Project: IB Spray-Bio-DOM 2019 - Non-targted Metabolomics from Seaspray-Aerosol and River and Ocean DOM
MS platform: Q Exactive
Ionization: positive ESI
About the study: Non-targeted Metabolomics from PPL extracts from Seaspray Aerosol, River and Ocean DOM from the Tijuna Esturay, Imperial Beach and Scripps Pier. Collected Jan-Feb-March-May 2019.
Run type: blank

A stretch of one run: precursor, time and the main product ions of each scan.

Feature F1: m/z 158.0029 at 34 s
strong (>30%): 97.0077 106.9920 125.0026
medium (5-30%): 78.9972 116.9615 134.9723
weak (<5%): 75.9356

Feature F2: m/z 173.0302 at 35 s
strong (>30%): 122.0191 150.0140
medium (5-30%): 99.0032 132.0034

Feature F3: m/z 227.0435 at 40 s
strong (>30%): 161.0025 167.0401 227.0435
medium (5-30%): 209.0011 212.0200
weak (<5%): 85.0591 90.9767 107.0408 124.8974 145.9788 148.9976 163.0127 179.0262 181.0231 190.0557

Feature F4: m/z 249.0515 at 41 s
strong (>30%): 183.0104 249.0514
medium (5-30%): 165.0443 231.0090

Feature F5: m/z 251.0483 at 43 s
strong (>30%): 185.0074 251.0484
medium (5-30%): 80.9480 165.0444 183.0106 187.0220 233.0060
weak (<5%): 124.8974

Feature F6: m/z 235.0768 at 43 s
strong (>30%): 167.0401 235.0768
medium (5-30%): 169.0356 217.0345
weak (<5%): 107.0408 120.8783 148.9981 192.0514

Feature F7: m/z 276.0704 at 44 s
strong (>30%): 210.0295
medium (5-30%): 165.0444 192.0187 276.0706
weak (<5%): 144.9878 233.0456

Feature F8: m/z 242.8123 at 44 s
strong (>30%): 80.9480
medium (5-30%): 82.9451 107.0409 124.8974 126.8953 176.9729 183.0105
weak (<5%): 159.0066 165.0445 176.9929 195.0037

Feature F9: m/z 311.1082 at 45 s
strong (>30%): 161.0156 179.0262 227.0567 245.0673
medium (5-30%): 80.9480 82.9450 244.9261 268.0833
weak (<5%): 107.0409 135.0028 204.0118

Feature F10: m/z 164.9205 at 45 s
strong (>30%): 164.9204
medium (5-30%): 79.0214 80.9480 81.0172 85.0590 87.0548 89.0224 98.0277 112.0385 122.0192 122.0429 142.0256 151.0182
weak (<5%): 80.0172 99.0033 101.0321 113.0198 121.0438 123.0225 124.0149 141.9823 150.0144

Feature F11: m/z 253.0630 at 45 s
strong (>30%): 84.9598 187.0218
medium (5-30%): 80.9481 82.9451 102.9703 126.8954 169.0113 185.0072 205.0325
weak (<5%): 120.9808 193.0387 210.0377

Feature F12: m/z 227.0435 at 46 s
strong (>30%): 124.8974 161.0025 167.0401 227.0435
medium (5-30%): 209.0009 212.0199
weak (<5%): 85.0591 107.0410 150.9850 159.0063 179.0264 181.0233 185.8711 203.8818

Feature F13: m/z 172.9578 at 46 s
strong (>30%): 122.0193 150.0143
medium (5-30%): 87.0548 90.9032 99.0033 128.9508 131.9298 132.0037 146.9614 149.9405 159.0064
weak (<5%): 123.9455 163.0486

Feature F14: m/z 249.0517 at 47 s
strong (>30%): 183.0106 249.0517
medium (5-30%): 165.0445 231.0094

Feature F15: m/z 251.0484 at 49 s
strong (>30%): 185.0073 251.0484
medium (5-30%): 80.9480 165.0445 183.0103 187.0219
weak (<5%): 84.9598 107.0409 169.0115 233.0063

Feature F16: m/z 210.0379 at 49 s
strong (>30%): 84.9598 187.0220
medium (5-30%): 102.9703 118.8804 120.9808 169.0114 205.0326
weak (<5%): 172.9531 192.1015 195.9285 210.0386

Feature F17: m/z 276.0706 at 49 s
strong (>30%): 210.0296
medium (5-30%): 165.0444 192.0187 238.9528 276.0707
weak (<5%): 220.9423

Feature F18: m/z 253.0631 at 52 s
strong (>30%): 84.9599 187.0221
medium (5-30%): 102.9703 169.0114 205.0327
weak (<5%): 120.9810 210.0384

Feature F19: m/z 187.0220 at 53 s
strong (>30%): 84.9599 187.0220
medium (5-30%): 102.9703 120.9809 122.0430 155.0635 169.0113
weak (<5%): 107.0409 113.0377 119.9753 131.0483

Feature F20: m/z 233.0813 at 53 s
strong (>30%): 167.0401 233.0813
medium (5-30%): 165.0445 215.0390
weak (<5%): 148.9976 164.9917 187.0219

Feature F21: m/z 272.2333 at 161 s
strong (>30%): 100.1121 227.1756
medium (5-30%): 209.1649

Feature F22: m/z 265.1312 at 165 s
strong (>30%): 265.1308
medium (5-30%): 120.0813 146.9819
weak (<5%): 83.0490 173.9275 219.0530

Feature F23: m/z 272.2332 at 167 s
strong (>30%): 100.1120 227.1754
medium (5-30%): 209.1649

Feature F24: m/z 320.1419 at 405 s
strong (>30%): 92.0263 135.0807
medium (5-30%): 320.1413
weak (<5%): 107.0493

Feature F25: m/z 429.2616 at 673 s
strong (>30%): 91.0577 95.0859 301.1414 317.1380 359.0292 373.2359
medium (5-30%): 109.1014 123.1173 169.1202 189.0161

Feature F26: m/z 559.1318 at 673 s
strong (>30%): 559.1312
medium (5-30%): 358.0684
weak (<5%): 81.0698 85.0760 91.0573 93.0541 133.0647 198.9937 225.0613 275.0258 278.1840 288.0083 302.0613 357.0666 359.0669 360.0671 425.2126 501.1430 501.3756 541.1687

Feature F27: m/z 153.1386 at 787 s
strong (>30%): 89.0020 98.0073 112.0179 153.1386
medium (5-30%): 79.9967 88.0043 100.0143 101.0111 111.9684 117.9594 135.9701 140.9754
weak (<5%): 111.0202 118.9675 129.9790

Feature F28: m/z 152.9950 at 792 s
strong (>30%): 89.0021 111.9684 112.0180 129.9790
medium (5-30%): 88.0043 88.9525 98.0073 100.0143 101.0113 111.0202 117.9595 135.9702 140.9756 152.9950
weak (<5%): 79.9967 97.0096 106.9630 115.9641

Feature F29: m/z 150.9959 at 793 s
strong (>30%): 77.9989 87.0041 110.0200 113.9636 131.9742
medium (5-30%): 99.0135

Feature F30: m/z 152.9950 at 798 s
strong (>30%): 89.0020 111.9684 129.9790
medium (5-30%): 88.0043 88.9524 98.0073 100.0145 101.0113 106.9630 112.0180 117.9595 135.9700 140.9755 152.9949
weak (<5%): 79.9967 97.0096 111.0202 115.9642

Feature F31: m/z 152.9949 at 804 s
strong (>30%): 89.0021 111.9684 129.9790
medium (5-30%): 88.0043 88.9525 98.0074 100.0144 106.9630 112.0180 117.9595 135.9703 152.9951
weak (<5%): 97.0097 101.0113 115.9639 140.9755

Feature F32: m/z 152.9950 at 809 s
strong (>30%): 89.0021 111.9685 129.9791
medium (5-30%): 88.0044 88.9524 98.0074 100.0145 101.0109 112.0179 117.9595 135.9704 152.9951
weak (<5%): 106.9632 130.0168 140.9752
